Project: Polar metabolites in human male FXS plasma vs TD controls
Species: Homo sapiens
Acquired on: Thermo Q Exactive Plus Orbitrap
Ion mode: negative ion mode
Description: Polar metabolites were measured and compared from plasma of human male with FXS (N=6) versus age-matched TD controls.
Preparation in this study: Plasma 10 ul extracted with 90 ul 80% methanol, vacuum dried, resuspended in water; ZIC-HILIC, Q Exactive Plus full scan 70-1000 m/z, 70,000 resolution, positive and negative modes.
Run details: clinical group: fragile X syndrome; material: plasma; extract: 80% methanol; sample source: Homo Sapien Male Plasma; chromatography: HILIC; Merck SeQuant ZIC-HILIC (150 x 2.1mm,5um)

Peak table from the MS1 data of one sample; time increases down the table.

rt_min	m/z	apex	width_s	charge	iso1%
13.83	133.051	4.9e5	16	-	-
13.83	104.024	9.2e4	32	-	-
13.83	180.077	8.9e4	38	-	-
13.83	155.035	8.4e4	9	-	-
13.83	170.046	7.2e4	9	-	-
13.83	109.003	6.4e4	10	-	-
13.88	377.086	2.4e5	4	-	-
13.88	237.091	2.3e5	3	-	-
13.88	342.113	9.1e4	4	-	-
13.88	329.031	9.1e4	4	-	-
13.98	134.959	6.3e4	75	-	-
14.00	95.012	7.6e4	14	-	-
14.02	131.034	7.5e5	25	-	-
14.02	94.992	5.2e5	6	-	-
14.05	123.030	9.6e4	10	-	-
14.05	84.019	7.7e4	19	-	-
14.05	149.054	7.4e4	16	-	-
14.05	207.088	7.1e4	14	-	-
14.12	131.035	5.5e5	6	-	-
14.12	172.949	8.1e4	6	-	-
14.24	94.976	1.5e5	16	-	-
14.24	323.099	1.3e5	4	1	8
14.29	172.949	1.0e5	16	-	-
14.29	118.004	6.5e4	7	-	-
14.34	95.012	6.6e4	16	-	-
14.36	115.029	6.5e4	10	-	-
14.41	172.949	8.6e4	9	-	-
14.41	135.011	7.6e4	174	-	-
14.46	94.992	6.7e5	28	-	-
14.46	94.976	1.6e5	14	-	-
14.48	138.055	6.7e4	122	-	-
14.51	158.054	7.6e4	10	-	-
14.53	228.915	6.8e4	169	-	-
14.55	218.068	7.7e4	84	-	-
14.55	115.029	7.3e4	12	-	-
14.58	94.992	6.2e5	6	-	-
14.58	170.046	1.2e5	29	-	-
14.58	182.046	8.0e4	19	-	-
14.58	94.040	6.3e4	20	-	-
14.60	98.035	1.2e5	48	-	-
